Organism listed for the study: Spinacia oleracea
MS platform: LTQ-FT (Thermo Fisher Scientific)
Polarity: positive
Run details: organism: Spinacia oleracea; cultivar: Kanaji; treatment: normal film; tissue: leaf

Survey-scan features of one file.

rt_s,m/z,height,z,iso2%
1652,368.555,1.1e4,-,-
1652,1087.571,1.0e4,-,-
1658,825.392,2.1e4,1,-
1659,649.288,1.1e4,-,-
1659,425.247,1.1e4,-,-
1659,987.446,9.1e3,1,-
1661,667.152,2.3e4,1,-
1661,460.681,1.1e4,-,-
1661,921.349,9.9e3,-,-
1661,1381.993,9.0e3,-,-
1663,1120.556,7.1e3,-,-
1666,691.036,1.5e4,-,-
1668,679.370,2.5e4,-,-
1668,1236.077,2.1e4,-,-
1668,812.417,1.8e4,-,-
1668,541.282,1.5e4,-,-
1668,503.338,1.4e4,-,-
1668,957.472,1.3e4,1,-
1668,1089.514,9.4e3,-,-
1668,308.001,7.9e3,-,-
1668,617.784,7.1e3,-,-
1670,616.291,1.5e4,-,-
1670,1428.201,6.8e3,-,-
1672,614.206,1.6e4,-,-
1672,552.789,1.2e4,-,-
1672,425.222,8.4e3,-,-
1674,789.694,9.8e3,-,-
1674,382.030,7.6e3,-,-
1674,425.235,7.4e3,-,-
1674,394.863,7.3e3,-,-
1676,839.372,1.3e4,1,-
1676,690.999,1.3e4,-,-
1676,614.225,1.2e4,-,-
1676,789.712,1.0e4,-,-
1676,552.800,9.3e3,-,-
1676,394.857,7.7e3,-,-
1676,502.546,7.0e3,-,-
1676,394.864,6.9e3,-,-
1677,600.296,2.8e4,1,-
1677,998.256,1.5e4,3,-
1681,350.117,2.1e4,-,-
1681,971.488,1.9e4,1,-
1681,861.510,1.7e4,1,-
1681,957.472,1.2e4,1,-
1681,503.338,1.2e4,1,-
1681,614.245,1.1e4,-,-
1681,614.257,1.1e4,-,-
1681,394.882,1.0e4,-,-
1681,789.737,9.5e3,-,-
1681,460.694,9.0e3,-,-
1681,661.360,9.0e3,-,-
1681,1105.616,8.2e3,-,-
1681,502.574,7.7e3,-,-
1683,1121.536,8.4e3,-,-
1685,541.282,1.7e4,-,-
1685,309.998,8.7e3,-,-
1685,266.233,7.5e3,-,-
1687,691.009,1.8e4,-,-
1690,1307.594,1.4e4,1,-
1690,394.887,7.7e3,-,-
1692,789.722,1.2e4,-,-
1692,368.541,7.2e3,-,-
1694,469.354,1.7e4,1,-
1694,552.806,1.4e4,-,-
1694,1139.656,1.3e4,-,-
1694,812.420,9.1e3,-,-
1694,425.238,8.8e3,-,-
1696,1123.682,2.5e4,-,-
1696,236.184,1.9e4,-,-
1697,1113.374,1.2e4,1,-
1699,614.233,1.8e4,-,-
1699,394.870,1.3e4,-,-
1699,502.559,1.2e4,-,-
1699,425.243,1.2e4,-,-
1699,460.680,1.1e4,-,-
1700,691.027,2.0e4,-,-
1700,614.248,2.0e4,-,-
1700,267.554,1.9e4,-,-
1700,394.878,1.4e4,-,-
1702,1077.467,1.3e4,-,-
1702,502.552,1.1e4,-,-
1702,460.673,1.0e4,-,-
1704,268.056,1.3e4,-,-
1704,378.030,7.7e3,-,-
1706,267.558,2.5e4,2,-
1706,534.603,2.2e4,-,-
1706,552.816,1.9e4,-,-
1706,359.077,1.1e4,-,-
1706,249.206,9.1e3,-,-
1706,1086.239,7.3e3,-,-
1706,178.369,6.9e3,-,-
1707,691.017,2.4e4,-,-
1707,614.241,2.2e4,-,-
1707,394.874,1.6e4,-,-
1707,1105.602,1.5e4,-,-
1707,1381.985,1.5e4,-,-
1707,502.565,1.4e4,-,-
1707,921.343,1.4e4,-,-
1707,425.248,1.3e4,-,-
1707,309.998,1.3e4,-,-
1707,460.686,1.3e4,-,-
1707,368.549,1.0e4,-,-
1707,308.001,8.5e3,-,-
1707,368.552,8.1e3,-,-
1707,1345.022,7.6e3,-,-
1707,345.517,7.1e3,-,-
1709,593.115,1.3e4,-,-
1709,1077.969,1.2e4,2,-
1709,544.303,7.5e3,-,-
1711,552.822,1.7e4,-,-
1711,541.282,1.2e4,-,-
1711,812.420,9.2e3,-,-
1713,552.835,7.1e3,-,-
1716,921.363,8.7e3,-,-
1718,691.039,1.4e4,-,-
1718,614.258,1.4e4,-,-
1718,552.830,1.2e4,-,-
1718,394.882,1.1e4,-,-
1718,425.259,9.2e3,-,-
1718,502.576,9.1e3,-,-
1718,308.001,8.0e3,-,-
1719,505.099,7.5e3,-,-
1723,541.616,7.1e3,-,-
1726,541.282,1.7e4,-,-
1726,807.623,1.4e4,-,-
1726,809.398,7.2e3,-,-
1728,460.665,9.7e3,-,-
1730,691.007,1.4e4,-,-
1730,552.801,1.4e4,-,-
1730,789.707,1.2e4,-,-
1730,394.863,1.1e4,-,-
1730,502.547,9.1e3,-,-
1730,818.414,7.6e3,-,-
1730,368.535,7.2e3,-,-
1732,690.995,1.6e4,-,-
1732,394.857,1.1e4,-,-
1732,614.209,9.3e3,-,-
1732,425.236,7.2e3,-,-
1733,350.117,2.2e4,1,-
1733,807.930,1.5e4,3,-
1733,1381.957,1.1e4,-,-
1733,971.451,8.8e3,-,-
1733,921.323,8.7e3,-,-
1733,810.793,8.0e3,2,-
1733,539.597,7.5e3,-,-
1733,269.801,7.2e3,-,-
1733,692.393,7.1e3,-,-
1735,692.680,1.9e4,-,-
1735,692.823,1.8e4,-,-
1735,692.966,1.7e4,-,-
1735,308.001,1.1e4,-,-
1735,404.062,7.5e3,-,-
1737,614.242,1.5e4,-,-
1737,1043.231,1.3e4,-,-
1737,1426.654,1.3e4,-,-
1737,502.564,1.0e4,-,-
1737,1211.187,9.7e3,2,-
1737,1211.435,9.6e3,2,-
1737,1278.590,7.9e3,-,-
1737,969.706,7.1e3,-,-
1737,266.233,7.1e3,-,-
1739,691.029,1.9e4,-,-
1739,692.538,1.4e4,-,-
1739,394.879,1.1e4,-,-
1739,368.555,8.1e3,-,-
1739,991.908,7.4e3,-,-
1739,810.459,7.1e3,-,-
1740,614.254,1.7e4,-,-
1740,552.820,1.3e4,-,-
1740,969.503,1.2e4,-,-
1740,921.368,1.2e4,-,-
1740,502.571,1.0e4,-,-
1740,394.874,1.0e4,-,-
1740,1105.613,9.7e3,-,-
1740,815.791,8.8e3,3,-
1740,724.125,7.8e3,-,-
1740,359.735,7.4e3,-,-
1740,378.030,6.9e3,-,-
1740,693.109,6.9e3,-,-
1742,552.828,1.4e4,-,-
1742,1324.625,8.0e3,-,-
1744,846.977,7.3e3,-,-
1746,852.306,1.3e4,-,-
1746,852.640,8.8e3,-,-
1746,846.805,7.4e3,2,-
1748,1012.571,1.4e4,-,-
1748,723.838,9.8e3,-,-
1750,1013.574,2.4e4,-,-
1750,236.184,2.0e4,-,-
1750,691.058,1.6e4,-,-
1750,614.276,1.4e4,-,-
1750,723.982,1.4e4,-,-
1752,1277.584,1.4e4,1,42
1752,309.998,9.0e3,-,-
1754,691.044,1.3e4,-,-
1754,502.584,7.5e3,-,-
1754,394.891,7.2e3,-,-
1756,460.702,7.0e3,-,-
1757,614.246,1.5e4,-,-
1757,425.249,1.0e4,-,-
1757,460.691,1.0e4,-,-
1757,502.564,9.6e3,-,-
1759,394.887,7.2e3,-,-
1761,541.282,1.9e4,-,-
1761,308.001,1.0e4,-,-
1763,812.420,1.0e4,-,-
1763,541.616,8.6e3,-,-
1765,614.289,7.5e3,-,-
1765,552.856,6.8e3,-,-
1770,691.051,1.4e4,-,-
1770,614.270,1.4e4,-,-
1770,552.844,1.2e4,-,-
1770,1105.654,7.7e3,-,-
1770,1382.061,7.6e3,-,-
1772,308.001,1.1e4,-,-
1772,394.891,8.4e3,-,-
1774,309.998,1.1e4,-,-
1774,460.693,7.5e3,-,-
1776,691.021,1.3e4,-,-
1776,552.820,1.0e4,-,-
1776,789.734,1.0e4,-,-
1776,460.686,7.2e3,-,-
1778,1105.633,9.3e3,-,-
1778,394.875,9.0e3,-,-
1780,541.282,2.0e4,-,-
1781,691.039,1.3e4,-,-
1783,609.267,1.3e4,-,-
1783,308.001,1.0e4,-,-
1783,381.036,9.4e3,-,-
1783,382.030,7.0e3,-,-
1785,669.146,1.8e4,1,-
1785,502.601,7.7e3,-,-
1787,691.051,1.0e4,-,-
1787,614.282,9.1e3,-,-
1790,507.273,7.7e3,-,-
1792,614.248,1.3e4,-,-
1792,552.827,1.3e4,-,-
1792,425.254,8.2e3,-,-
1792,818.915,8.0e3,-,-
1794,308.001,1.1e4,-,-
1796,614.258,1.4e4,-,-
1796,810.360,8.8e3,-,-
1796,249.206,7.3e3,-,-
1798,350.117,2.2e4,-,-
1800,1044.766,1.8e4,1,-
1800,614.280,1.3e4,-,-
1800,502.593,8.6e3,-,-
1802,1044.967,2.8e4,1,-
1803,1045.368,2.4e4,-,-
1803,1045.568,1.5e4,-,-
1803,394.898,8.8e3,-,-
1803,460.703,8.6e3,-,-
1803,1054.766,6.8e3,-,-
1805,236.184,2.3e4,-,-
1805,1105.663,9.1e3,-,-
1805,311.222,8.6e3,-,-
1805,502.585,8.3e3,-,-
1807,1155.845,1.9e4,3,-
1807,691.051,1.5e4,-,-
1807,614.268,1.5e4,-,-
1807,789.771,1.3e4,-,-
1807,552.844,1.2e4,-,-
1807,381.036,9.9e3,-,-
1807,394.893,9.0e3,-,-
1807,460.710,8.1e3,-,-
1807,541.616,7.1e3,-,-
1809,425.267,8.2e3,-,-
1811,541.282,1.5e4,-,-
1811,394.889,1.1e4,-,-
1811,549.125,9.6e3,-,-
1813,309.998,1.2e4,-,-
1813,615.405,7.5e3,-,-
1814,394.879,7.2e3,-,-
1816,308.001,1.1e4,-,-
1816,551.854,8.6e3,-,-
1816,1105.620,7.3e3,-,-
1816,921.357,7.1e3,-,-
1818,347.077,1.3e4,-,-
1818,809.397,9.4e3,-,-
1818,1277.584,7.0e3,-,-
1822,789.730,1.2e4,-,-
1822,691.010,1.0e4,-,-
1822,552.812,9.7e3,-,-
1822,394.867,7.5e3,-,-
1824,921.340,8.0e3,-,-
1825,394.878,9.1e3,-,-
1829,469.354,1.9e4,-,-
1831,236.184,1.8e4,-,-
1831,309.998,9.8e3,-,-
1831,1382.016,8.9e3,-,-
1833,614.239,1.4e4,-,-
1833,394.872,8.2e3,-,-
1833,502.558,7.7e3,-,-
1833,425.245,7.5e3,-,-
1836,614.262,1.4e4,-,-
1836,552.835,1.2e4,-,-
1836,425.261,9.2e3,-,-
1836,502.575,9.0e3,-,-
1836,1105.640,8.4e3,-,-
1838,350.117,2.1e4,-,-
1838,691.037,1.4e4,-,-
1838,394.886,9.8e3,-,-
1840,309.998,1.0e4,-,-
1842,683.162,1.6e4,1,-
1842,460.685,7.8e3,-,-
1844,614.226,1.2e4,-,-
1844,691.001,1.2e4,-,-
1844,552.806,1.1e4,-,-
1844,812.421,9.5e3,-,-
1844,789.710,8.2e3,-,-
1844,460.670,7.2e3,-,-
1851,309.998,1.0e4,-,-
1851,308.001,1.0e4,-,-
1855,691.049,9.4e3,-,-
1855,789.770,8.0e3,-,-
1855,552.847,7.9e3,-,-
1855,541.616,7.2e3,-,-
1855,394.892,7.2e3,-,-
1857,625.277,9.6e3,-,-
1859,502.566,9.1e3,-,-
1859,460.687,8.2e3,-,-
1861,614.265,1.2e4,-,-
1863,614.235,1.3e4,-,-
1863,394.869,8.9e3,-,-
1863,425.243,8.9e3,-,-
1864,425.253,7.3e3,-,-
1866,236.184,2.0e4,-,-
1866,1382.017,9.3e3,-,-
1866,394.877,8.0e3,-,-
1866,460.693,7.4e3,-,-
1868,552.826,1.2e4,-,-
1868,1002.555,8.0e3,-,-
1868,1002.952,7.5e3,-,-
1868,1002.757,7.0e3,-,-
1872,1240.948,2.6e4,2,-
1872,614.223,1.9e4,-,-
1872,690.999,1.8e4,-,-
1872,552.804,1.7e4,-,-
1872,827.966,1.2e4,-,-
1872,425.236,1.2e4,-,-
1872,502.550,1.1e4,-,-
1872,460.671,1.0e4,-,-
1872,368.538,8.8e3,-,-
1872,793.402,7.2e3,-,-
1872,394.856,7.1e3,-,-
1872,359.735,6.8e3,-,-
1874,1240.696,2.1e4,2,-
1874,552.816,1.3e4,-,-
1874,992.912,9.6e3,-,-
1874,460.680,8.0e3,-,-
1874,625.277,7.4e3,-,-
1876,661.288,1.8e4,1,-
1876,827.633,1.8e4,2,-
1876,552.835,1.2e4,-,-
1878,827.466,1.1e4,3,-
1878,1240.444,1.0e4,-,-
1880,691.001,1.5e4,-,-
1880,614.225,1.5e4,-,-
1880,394.865,1.0e4,-,-
1880,460.672,8.9e3,-,-
1884,611.288,2.1e4,-,-
1884,614.253,1.5e4,-,-
1884,683.162,1.4e4,-,-
1884,552.825,1.3e4,-,-
1884,308.001,1.3e4,-,-
1884,394.883,9.6e3,-,-
1884,460.696,8.9e3,-,-
1886,522.356,8.9e3,-,-
1886,1381.987,8.4e3,-,-
1888,614.238,1.5e4,-,-
1888,789.728,1.1e4,-,-
1888,502.559,9.2e3,-,-
1888,425.244,8.2e3,-,-
1890,236.184,1.8e4,-,-
1891,552.833,9.0e3,-,-
1893,308.001,9.9e3,-,-
1893,425.253,7.6e3,-,-
1899,551.854,1.2e4,-,-
1899,394.884,7.1e3,-,-
1901,394.876,7.0e3,-,-
1903,691.023,1.2e4,-,-
1903,614.244,1.2e4,-,-
1905,236.184,1.8e4,-,-
1905,309.998,1.2e4,-,-
1907,541.282,2.1e4,-,-
1911,308.001,1.1e4,-,-
1911,614.206,8.3e3,-,-
1911,789.705,7.0e3,-,-
1911,552.787,6.8e3,-,-
1913,690.992,1.0e4,-,-
1913,614.217,9.4e3,-,-
1913,552.797,8.1e3,-,-
1915,614.227,1.2e4,-,-
1915,552.807,1.0e4,-,-
1915,394.865,7.5e3,-,-
1915,460.674,7.2e3,-,-
1915,425.239,7.1e3,-,-
1917,921.337,8.0e3,-,-
1919,425.244,8.3e3,-,-
1923,502.576,8.4e3,-,-
